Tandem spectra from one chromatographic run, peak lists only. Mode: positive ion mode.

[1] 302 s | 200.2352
141.0824 : 52, 181.0840 : 26
183.1416 : 31, 200.2333 : 100

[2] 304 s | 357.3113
158.9639 : 31, 163.0782 : 34
165.0873 : 35, 172.0584 : 43
223.0717 : 36, 253.9980 : 31
254.2471 : 100, 254.2823 : 31
255.2646 : 40, 357.3130 : 32

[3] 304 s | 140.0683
82.0238 : 28, 84.9614 : 79
93.0728 : 29, 102.9669 : 22
109.0335 : 44, 122.9040 : 8
140.0704 : 100

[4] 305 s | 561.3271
111.0878 : 45, 127.0755 : 42
247.1663 : 54, 357.2086 : 50
373.2267 : 75, 383.2068 : 43
387.2334 : 52, 401.2230 : 86
407.2246 : 48, 543.3493 : 100

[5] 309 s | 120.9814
84.9603 : 56, 88.0267 : 100
97.0322 : 99, 99.9003 : 35
100.9023 : 51, 102.9676 : 73

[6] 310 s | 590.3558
99.0479 : 100, 171.0586 : 88
188.1199 : 88, 304.2858 : 91
330.2172 : 95, 334.1956 : 86
441.1938 : 95, 476.8141 : 97
503.1796 : 89, 550.2706 : 88

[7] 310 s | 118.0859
100.0475 : 14, 118.0869 : 100

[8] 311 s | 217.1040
111.1171 : 47, 176.9586 : 21
181.1615 : 9, 183.1389 : 10
196.8987 : 4, 217.1050 : 100

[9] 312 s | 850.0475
132.9849 : 32, 182.9722 : 32
266.0795 : 32, 331.2256 : 29
567.3708 : 40, 774.8877 : 32
807.9975 : 100, 808.0959 : 28
812.8953 : 30, 832.4754 : 32

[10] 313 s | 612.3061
133.0994 : 85, 135.0098 : 87
245.1449 : 71, 289.1813 : 75
338.1168 : 100, 491.3032 : 78
528.2734 : 73, 535.3195 : 68
579.4088 : 82, 612.3002 : 73

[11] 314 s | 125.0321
89.9369 : 39, 106.9962 : 20
107.9777 : 37, 108.0682 : 35
116.1432 : 35, 125.0317 : 100

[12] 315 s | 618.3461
185.0728 : 51, 227.1250 : 99
327.9734 : 50, 413.2193 : 100
414.2059 : 46, 491.5147 : 60
565.3643 : 47, 583.3143 : 73
585.3143 : 64, 615.2616 : 50

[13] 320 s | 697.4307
165.1053 : 70, 175.1072 : 65
245.0770 : 61, 325.7135 : 100
398.8440 : 65, 426.2405 : 61
491.3087 : 79, 539.1958 : 77
607.2516 : 61, 683.3621 : 64

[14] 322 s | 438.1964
119.0841 : 26, 121.0620 : 23
171.1108 : 27, 201.1449 : 25
277.2062 : 23, 295.8391 : 23
329.2860 : 28, 361.1650 : 29
436.2806 : 30, 438.2000 : 100

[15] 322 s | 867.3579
268.2657 : 14, 290.2450 : 11
317.2343 : 10, 393.3071 : 32
394.3154 : 16, 395.3326 : 10
437.1902 : 20, 453.1671 : 100
454.1709 : 27, 455.2820 : 11

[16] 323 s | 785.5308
216.9242 : 6, 266.2874 : 6
268.2617 : 100, 269.2654 : 16
270.2609 : 10, 371.3268 : 42
371.3799 : 6, 372.3303 : 13
393.3083 : 9, 394.3214 : 6

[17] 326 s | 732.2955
133.0584 : 27, 137.0574 : 26
145.0210 : 28, 163.1063 : 30
177.0551 : 100, 178.0527 : 25
221.1137 : 33, 253.0772 : 26
328.9650 : 28, 355.0967 : 28

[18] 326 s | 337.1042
90.9789 : 74, 140.0644 : 63
195.0760 : 65, 254.8291 : 68
291.1630 : 57, 292.2325 : 75
303.0735 : 94, 320.2439 : 97
335.2208 : 77, 337.1086 : 100

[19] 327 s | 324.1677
105.0682 : 74, 107.0572 : 84
138.0717 : 100, 142.9389 : 77
151.0775 : 79, 153.1286 : 72
199.0584 : 91, 202.8742 : 77
217.1206 : 73, 322.2001 : 80

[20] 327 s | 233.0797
133.0906 : 14, 146.0416 : 31
186.9467 : 23, 189.0565 : 43
206.1178 : 33, 217.2026 : 31
218.1294 : 32, 233.0786 : 100

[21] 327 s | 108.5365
87.0035 : 63, 88.7571 : 20
90.9505 : 75, 98.5105 : 100

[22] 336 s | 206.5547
102.9695 : 28, 105.0334 : 46
160.9902 : 29, 161.9957 : 30
179.0067 : 28, 195.0491 : 37
197.0089 : 46, 204.0544 : 100

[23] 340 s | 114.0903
98.2481 : 27, 114.0916 : 100

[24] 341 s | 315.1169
93.0440 : 41, 125.1401 : 56
149.0605 : 73, 150.0591 : 39
223.0629 : 66, 227.0592 : 44
235.2070 : 47, 268.2534 : 52
299.2577 : 54, 313.3194 : 100

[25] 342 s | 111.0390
87.0078 : 77, 88.0225 : 52
97.0244 : 43, 98.0178 : 52
99.0100 : 100, 100.0320 : 63

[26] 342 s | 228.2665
90.9789 : 31, 105.0294 : 33
149.0623 : 39, 158.9664 : 27
165.1333 : 29, 171.0820 : 35
211.1684 : 44, 217.1350 : 46
224.9850 : 37, 228.2667 : 100

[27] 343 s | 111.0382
87.0034 : 38, 90.4128 : 32
90.4336 : 30, 90.5257 : 100
94.6192 : 35, 97.5283 : 18
98.5132 : 36

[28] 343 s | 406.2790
109.0730 : 28, 127.1159 : 26
159.1219 : 23, 171.1080 : 23
201.1507 : 48, 227.1293 : 24
245.1415 : 49, 336.1535 : 22
371.2419 : 100, 372.2474 : 59

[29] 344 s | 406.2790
126.1047 : 58, 149.0282 : 42
167.1112 : 45, 173.1474 : 50
201.1755 : 47, 227.1289 : 47
240.1317 : 45, 347.8992 : 42
371.2404 : 100, 373.1276 : 43

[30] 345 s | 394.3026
149.0250 : 100, 178.9901 : 37
225.1012 : 42, 260.9485 : 47
296.2902 : 39, 298.2610 : 39
313.1750 : 37, 361.2173 : 37
364.1893 : 51, 391.2180 : 43

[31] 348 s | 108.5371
87.0052 : 100, 95.0122 : 86
97.9430 : 49

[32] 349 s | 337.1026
192.8472 : 38, 197.0746 : 46
204.1644 : 42, 205.0117 : 56
235.0485 : 45, 237.8056 : 38
254.9305 : 57, 279.1423 : 44
294.2647 : 56, 337.0993 : 100

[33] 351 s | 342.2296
144.9672 : 47, 245.2418 : 34
255.2359 : 43, 258.2773 : 40
262.2705 : 50, 282.2830 : 100
283.2716 : 37, 303.0353 : 50
312.7532 : 37, 317.1455 : 40

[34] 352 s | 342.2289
155.0705 : 21, 211.1684 : 24
245.2433 : 25, 255.2313 : 50
262.2785 : 25, 264.2764 : 23
282.2777 : 100, 283.2874 : 33
284.2671 : 26, 296.2937 : 23

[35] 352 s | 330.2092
105.0395 : 49, 124.0771 : 40
144.9169 : 66, 149.0564 : 100
200.1366 : 44, 268.2599 : 42
279.2300 : 69, 279.2584 : 52
286.1875 : 54, 308.1924 : 65

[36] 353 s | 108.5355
86.0031 : 9, 89.5077 : 30
98.5103 : 100, 98.7216 : 15
99.6482 : 17

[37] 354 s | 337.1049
133.0788 : 44, 135.0006 : 46
151.0786 : 53, 178.9687 : 16
191.1199 : 42, 225.0653 : 42
276.7159 : 32, 335.1771 : 38
335.2171 : 46, 337.1088 : 100

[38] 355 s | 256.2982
97.1085 : 15, 98.0629 : 21
139.0613 : 14, 139.8830 : 18
157.1020 : 16, 219.2078 : 17
237.2325 : 12, 256.2979 : 100

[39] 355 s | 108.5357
86.9996 : 48, 97.5125 : 73
98.5110 : 100

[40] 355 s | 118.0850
90.9484 : 32, 118.0855 : 100

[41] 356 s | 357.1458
85.0947 : 67, 90.9769 : 84
121.0662 : 100, 125.1044 : 97
137.0968 : 86, 189.1162 : 75
201.1615 : 58, 217.1435 : 56
229.1908 : 89, 262.2667 : 56

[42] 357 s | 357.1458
97.1066 : 23, 138.9230 : 21
149.0937 : 21, 220.9330 : 19
227.0560 : 24, 262.2828 : 22
288.9314 : 21, 341.2350 : 20
355.3210 : 23, 357.1467 : 100

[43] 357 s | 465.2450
119.0882 : 31, 143.0918 : 30
154.1064 : 36, 165.1255 : 42
191.0155 : 34, 235.1641 : 42
274.1920 : 40, 385.2918 : 100
403.2585 : 36, 446.2015 : 36

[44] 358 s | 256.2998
83.0859 : 13, 105.0314 : 10
123.1179 : 10, 135.1162 : 12
219.2167 : 19, 237.2203 : 17
239.1532 : 13, 239.7930 : 5
240.2704 : 12, 256.3003 : 100

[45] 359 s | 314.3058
123.0804 : 28, 165.1333 : 28
179.1737 : 28, 208.1719 : 29
265.0883 : 26, 266.2839 : 40
296.2918 : 100, 297.2991 : 41
299.1167 : 32, 314.3096 : 55

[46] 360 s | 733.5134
125.0867 : 21, 207.1348 : 23
223.1579 : 23, 227.2105 : 21
318.2722 : 23, 363.3318 : 21
421.3409 : 100, 422.3432 : 33
432.3485 : 21, 652.3438 : 22

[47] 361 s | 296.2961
90.9732 : 55, 95.0878 : 100
123.0805 : 72, 125.0334 : 65
125.0979 : 92, 226.9515 : 53
239.2580 : 68, 254.2232 : 87
255.2227 : 55, 280.2462 : 81

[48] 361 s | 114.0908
114.0889 : 100, 114.3210 : 11

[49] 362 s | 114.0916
106.2082 : 26, 114.0900 : 100

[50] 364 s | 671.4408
200.1479 : 34, 206.1290 : 38
249.1644 : 38, 395.2313 : 32
413.2241 : 39, 492.2519 : 36
518.2609 : 37, 537.2816 : 40
601.1335 : 38, 671.4482 : 100

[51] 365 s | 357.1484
220.9323 : 72, 228.9236 : 68
249.1930 : 64, 259.2626 : 100
264.1444 : 64, 269.9725 : 74
286.9453 : 64, 315.1806 : 67
321.2410 : 68, 355.3293 : 93

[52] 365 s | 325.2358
101.0623 : 100, 176.0425 : 76
243.1205 : 61, 281.2924 : 70
296.2771 : 64, 297.2189 : 27
306.1826 : 59, 309.2269 : 64
323.1715 : 50, 323.2502 : 47

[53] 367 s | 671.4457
99.0816 : 36, 297.2532 : 44
309.0801 : 33, 312.2687 : 35
329.2503 : 35, 336.3219 : 35
357.1454 : 34, 416.2287 : 37
447.3078 : 38, 671.4403 : 100

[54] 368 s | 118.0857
113.9642 : 14, 118.0853 : 100

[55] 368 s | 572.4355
89.0608 : 49, 111.0481 : 43
133.0837 : 100, 264.7552 : 48
277.0837 : 41, 347.1365 : 47
349.1617 : 41, 365.1307 : 76
555.4135 : 61, 572.4430 : 64

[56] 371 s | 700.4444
166.1312 : 77, 241.1404 : 77
276.2998 : 80, 298.1583 : 86
436.3343 : 100, 459.2996 : 97
511.1485 : 89, 612.2781 : 87
639.3954 : 79, 700.4494 : 99

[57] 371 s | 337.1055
235.1399 : 100, 321.2548 : 71

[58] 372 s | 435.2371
149.0915 : 33, 151.0959 : 38
155.1003 : 35, 266.2744 : 31
332.2506 : 31, 341.2795 : 33
355.2812 : 100, 356.2817 : 83
365.1502 : 33, 433.1966 : 32

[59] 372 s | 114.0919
114.0907 : 100, 114.1066 : 47
114.3954 : 7

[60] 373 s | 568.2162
149.0591 : 100, 179.1391 : 15
188.1062 : 14, 193.0866 : 40
195.1009 : 13, 341.1013 : 61
457.2219 : 17, 487.3606 : 15
488.3601 : 17, 501.2429 : 15

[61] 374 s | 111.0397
87.0027 : 100, 88.0281 : 72
97.0283 : 59

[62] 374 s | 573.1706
152.0699 : 38, 163.1569 : 52
184.0737 : 57, 199.1255 : 51
209.1108 : 38, 307.1568 : 40
331.0015 : 45, 555.1591 : 40
558.3206 : 47, 573.1729 : 100

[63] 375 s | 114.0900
114.0660 : 42, 114.0908 : 100

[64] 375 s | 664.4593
129.9829 : 75, 162.1276 : 68
163.0731 : 72, 189.1082 : 74
193.1150 : 78, 278.2263 : 74
371.1628 : 100, 411.2946 : 68
452.8867 : 73, 453.2548 : 67

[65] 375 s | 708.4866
111.1213 : 24, 124.0793 : 23
153.1308 : 24, 177.1205 : 24
349.1843 : 43, 365.1359 : 100
366.1354 : 26, 367.2012 : 32
371.1640 : 40, 705.3781 : 22

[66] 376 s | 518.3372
133.0852 : 39, 230.2638 : 21
235.1371 : 22, 239.1499 : 82
353.1776 : 21, 421.3534 : 100
422.3549 : 42, 438.3724 : 38
439.3758 : 49, 440.3802 : 35

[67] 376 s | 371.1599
125.0935 : 35, 184.0065 : 31
187.0201 : 26, 303.1739 : 26
346.2111 : 25, 353.2598 : 25
366.2148 : 29, 369.3737 : 34
369.4364 : 26, 371.1561 : 100

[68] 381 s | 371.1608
107.0725 : 39, 154.9320 : 40
163.1138 : 29, 190.1238 : 48
268.2657 : 42, 269.2717 : 39
293.1473 : 34, 304.1610 : 35
352.2404 : 31, 371.1641 : 100

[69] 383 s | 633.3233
113.0555 : 17, 117.0944 : 16
133.0858 : 15, 173.1266 : 16
239.0856 : 15, 332.3192 : 19
499.2718 : 15, 513.3734 : 19
630.4438 : 17, 633.3265 : 100

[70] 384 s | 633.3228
155.0976 : 11, 227.1997 : 10
253.1368 : 9, 273.2071 : 8
310.2372 : 8, 311.2148 : 8
443.3630 : 8, 630.3209 : 9
631.3470 : 9, 633.3237 : 100

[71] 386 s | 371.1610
141.1602 : 45, 193.1203 : 42
195.0256 : 45, 211.1681 : 45
237.9340 : 43, 268.2563 : 31
315.7093 : 45, 337.1927 : 29
364.1814 : 36, 371.1580 : 100

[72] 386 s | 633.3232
81.0723 : 27, 125.0265 : 18
149.0888 : 17, 155.1396 : 18
169.1268 : 19, 219.1665 : 19
241.1153 : 21, 285.0617 : 20
513.3683 : 25, 633.3277 : 100

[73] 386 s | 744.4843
102.0687 : 31, 133.0828 : 100
146.0941 : 31, 210.1179 : 30
247.2069 : 35, 249.1828 : 32
291.2336 : 44, 663.4618 : 33
738.4612 : 30, 744.4871 : 81

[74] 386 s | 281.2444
105.0700 : 100, 111.1184 : 33
125.1354 : 33, 143.1155 : 31
164.1536 : 31, 165.1178 : 33
168.1510 : 30, 246.2324 : 31
247.2254 : 41, 263.2301 : 41

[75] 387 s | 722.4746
131.0683 : 46, 133.0863 : 43
171.1078 : 34, 175.0990 : 34
273.2216 : 34, 371.1647 : 67
701.5334 : 36, 714.4742 : 43
719.5350 : 34, 722.4719 : 100

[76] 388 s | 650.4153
99.0774 : 71, 133.0888 : 87
146.0941 : 63, 155.1025 : 56
283.1551 : 52, 306.1991 : 52
553.4427 : 87, 570.4542 : 100
570.5367 : 75, 571.4534 : 86

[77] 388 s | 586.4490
89.0606 : 20, 133.0849 : 40
158.9588 : 19, 177.1114 : 22
283.1788 : 21, 343.2542 : 23
567.2241 : 19, 569.4345 : 71
583.3351 : 21, 586.4466 : 100

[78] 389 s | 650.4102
124.0815 : 29, 209.1222 : 30
227.1268 : 30, 369.2640 : 33
371.2255 : 33, 556.4665 : 43
570.4604 : 100, 571.4529 : 36
575.4159 : 28, 615.4694 : 29

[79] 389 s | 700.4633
166.1823 : 52, 177.1014 : 50
283.1520 : 53, 371.1658 : 67
371.2395 : 53, 441.2895 : 50
589.0869 : 53, 600.4755 : 67
605.4393 : 100, 700.4626 : 89

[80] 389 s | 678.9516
124.0748 : 32, 175.0898 : 30
190.0990 : 28, 213.0996 : 29
223.1299 : 29, 274.1494 : 31
405.1051 : 32, 557.3997 : 71
672.4659 : 29, 677.3554 : 100

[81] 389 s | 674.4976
123.1134 : 20, 133.0858 : 21
146.0942 : 19, 169.0934 : 18
201.1672 : 20, 365.1992 : 21
575.4155 : 100, 592.3870 : 19
597.3276 : 22, 638.3297 : 24

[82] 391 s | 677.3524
107.0848 : 42, 113.0597 : 45
124.0825 : 56, 159.1219 : 44
296.9203 : 45, 327.1895 : 49
402.8237 : 43, 457.3354 : 46
513.3845 : 47, 677.3568 : 100

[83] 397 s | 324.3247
152.0330 : 14, 161.1266 : 12
169.0596 : 16, 193.1590 : 13
218.2786 : 23, 260.1846 : 15
279.2515 : 17, 290.1829 : 24
305.1703 : 13, 324.3217 : 100

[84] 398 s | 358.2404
91.0567 : 43, 105.0293 : 32
151.0175 : 37, 183.1335 : 38
259.2107 : 36, 285.1524 : 31
307.1182 : 31, 323.2672 : 33
341.2092 : 100, 352.9453 : 33

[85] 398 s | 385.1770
86.0399 : 26, 140.0641 : 23
163.1034 : 19, 310.3154 : 49
311.3089 : 19, 349.2762 : 17
350.3247 : 23, 360.2152 : 18
365.2256 : 25, 385.1781 : 100

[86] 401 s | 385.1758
209.1163 : 23, 253.0988 : 26
282.2794 : 19, 299.2642 : 20
310.3120 : 26, 311.3165 : 22
319.0312 : 20, 343.1986 : 18
360.2338 : 17, 385.1750 : 100

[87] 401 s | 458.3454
113.1399 : 53, 133.0902 : 73
137.1386 : 61, 315.1824 : 82
433.1917 : 62, 441.3197 : 88
442.3351 : 100, 451.1937 : 54
456.2039 : 55, 458.3396 : 78

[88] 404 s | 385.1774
85.1003 : 33, 131.0662 : 33
297.2732 : 24, 310.3110 : 28
324.3299 : 26, 325.3296 : 24
327.3011 : 23, 367.2842 : 29
383.1796 : 47, 385.1799 : 100

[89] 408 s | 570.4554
89.0625 : 19, 121.0969 : 21
195.0980 : 19, 227.2391 : 20
330.7591 : 23, 339.7165 : 20
501.3660 : 19, 553.4302 : 30
558.2593 : 19, 570.4536 : 100

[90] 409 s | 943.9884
235.1276 : 61, 263.0820 : 36
447.2017 : 39, 589.2751 : 39
597.1431 : 42, 609.2906 : 36
657.3545 : 38, 741.4017 : 42
873.5449 : 39, 943.9881 : 100

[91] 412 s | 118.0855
91.3852 : 13, 118.0862 : 100

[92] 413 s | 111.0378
88.0300 : 47, 97.0303 : 69
99.0142 : 90, 106.0146 : 100

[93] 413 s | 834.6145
117.0923 : 29, 133.0876 : 39
171.0743 : 30, 242.1324 : 29
254.1423 : 29, 321.1836 : 29
742.6370 : 28, 745.3373 : 32
789.0380 : 26, 834.6088 : 100

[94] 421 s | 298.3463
97.1027 : 16, 113.0977 : 16
139.0754 : 21, 153.1307 : 12
169.1476 : 18, 258.1716 : 16
263.2625 : 17, 281.2617 : 12
282.2494 : 15, 298.3425 : 100

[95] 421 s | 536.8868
133.0834 : 100, 178.1532 : 38
183.2061 : 39, 187.0932 : 42
210.1123 : 41, 211.1336 : 42
393.2455 : 36, 471.2562 : 39
527.8808 : 36, 530.8644 : 37

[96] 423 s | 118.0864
106.0771 : 33, 118.0850 : 100

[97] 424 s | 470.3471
80.9507 : 71, 89.0588 : 80
152.9439 : 84, 161.1305 : 71
197.1415 : 73, 209.1338 : 73
370.7362 : 100, 446.2899 : 83
447.2395 : 76, 462.3314 : 73

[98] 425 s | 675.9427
133.0850 : 82, 168.1073 : 46
221.1413 : 46, 283.2629 : 100
284.2644 : 79, 448.9648 : 62
654.1879 : 44, 659.4047 : 44
659.7214 : 48, 671.6825 : 45

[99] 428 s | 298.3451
97.0655 : 59, 149.1326 : 84
155.1100 : 76, 163.1111 : 76
165.9133 : 96, 203.0749 : 46
256.0010 : 100, 257.2526 : 66
283.2557 : 51, 298.3465 : 69

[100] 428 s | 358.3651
109.0999 : 18, 130.1574 : 20
163.0730 : 33, 184.7810 : 19
237.1988 : 21, 257.1952 : 21
288.9146 : 36, 339.2879 : 21
340.3593 : 39, 358.3626 : 100

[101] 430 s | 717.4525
117.0921 : 41, 124.0703 : 38
128.0814 : 44, 177.1146 : 46
249.9178 : 40, 261.1347 : 41
620.4306 : 40, 711.4835 : 37
714.5092 : 41, 717.4548 : 100

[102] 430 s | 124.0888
97.0615 : 35, 112.5466 : 74
122.2898 : 54, 122.3624 : 15
124.0865 : 100

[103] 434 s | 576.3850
105.0335 : 63, 107.0849 : 64
133.0905 : 58, 177.1117 : 85
188.0954 : 52, 211.1021 : 52
263.1273 : 57, 397.3444 : 100
496.4204 : 64, 574.3879 : 58

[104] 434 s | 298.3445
90.9732 : 29, 174.0382 : 26
248.3085 : 3, 275.1149 : 26
298.3467 : 100

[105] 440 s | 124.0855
100.0276 : 48, 108.0353 : 66
124.0865 : 100

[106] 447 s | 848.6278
125.0956 : 60, 133.1019 : 100
171.1392 : 66, 283.1555 : 66
319.9484 : 66, 516.3030 : 53
779.3993 : 50, 808.8765 : 52
811.5530 : 49, 848.6263 : 73

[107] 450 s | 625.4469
89.0607 : 73, 107.0848 : 71
177.1121 : 98, 311.2950 : 74
410.3598 : 78, 418.8439 : 73
437.3563 : 100, 490.9647 : 74
611.4625 : 87, 623.7781 : 76

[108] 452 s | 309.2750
90.9751 : 68, 97.0968 : 100
117.1051 : 84, 163.1467 : 72
168.0301 : 82, 197.2253 : 100
235.1703 : 74, 245.2293 : 94
263.2292 : 74, 268.2990 : 80

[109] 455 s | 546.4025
90.9751 : 44, 133.0860 : 43
149.0608 : 65, 155.1770 : 55
217.1467 : 55, 424.2930 : 48
449.3861 : 50, 501.1705 : 50
544.3363 : 52, 546.4047 : 100

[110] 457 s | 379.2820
101.0142 : 41, 115.1151 : 49
145.0653 : 36, 185.1163 : 34
189.0836 : 38, 223.0124 : 49
233.1080 : 38, 237.0184 : 34
243.1790 : 34, 379.2766 : 100

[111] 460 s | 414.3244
149.0598 : 42, 196.8568 : 36
220.9272 : 41, 254.2007 : 49
337.2148 : 42, 346.9767 : 36
347.7919 : 47, 396.3582 : 46
403.1508 : 41, 414.3290 : 100

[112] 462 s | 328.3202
139.1436 : 36, 162.9463 : 40
163.1189 : 33, 178.2224 : 35
241.0077 : 34, 243.9174 : 18
311.3041 : 28, 312.2507 : 32
326.3791 : 100, 328.3177 : 95

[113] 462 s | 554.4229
89.0607 : 57, 133.0849 : 100
198.1197 : 54, 205.1019 : 68
211.1194 : 57, 275.0851 : 51
316.2894 : 59, 316.3141 : 53
360.8588 : 50, 509.3962 : 52

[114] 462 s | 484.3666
107.0849 : 37, 117.0880 : 76
133.0882 : 100, 188.1090 : 42
359.2707 : 44, 362.7154 : 39
371.2381 : 43, 448.1652 : 40
465.3287 : 37, 475.8522 : 65

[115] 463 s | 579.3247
166.0823 : 50, 218.9165 : 65
236.0001 : 51, 262.9915 : 100
291.0588 : 52, 293.1129 : 51
450.1870 : 58, 461.3913 : 53
505.2494 : 98, 579.3317 : 83

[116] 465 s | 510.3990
134.0855 : 50, 149.0937 : 50
179.1096 : 46, 183.2195 : 56
184.2138 : 53, 283.1785 : 99
371.1685 : 46, 465.3664 : 71
493.4177 : 100, 510.4021 : 78

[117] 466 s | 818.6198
89.0597 : 25, 99.1190 : 16
117.0887 : 16, 133.0863 : 29
351.2595 : 18, 370.2311 : 16
431.0184 : 16, 804.7992 : 20
816.2259 : 18, 818.6249 : 100

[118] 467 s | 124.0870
96.1315 : 11, 124.0848 : 100

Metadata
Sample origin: Homo sapiens
Acquired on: maXis
Sample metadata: clinical group: healthy; method: C18 positive ESI, maXis Q-TOF; time: week 0.5; material: skin swab, Foot; treatment: personal products before study
Study: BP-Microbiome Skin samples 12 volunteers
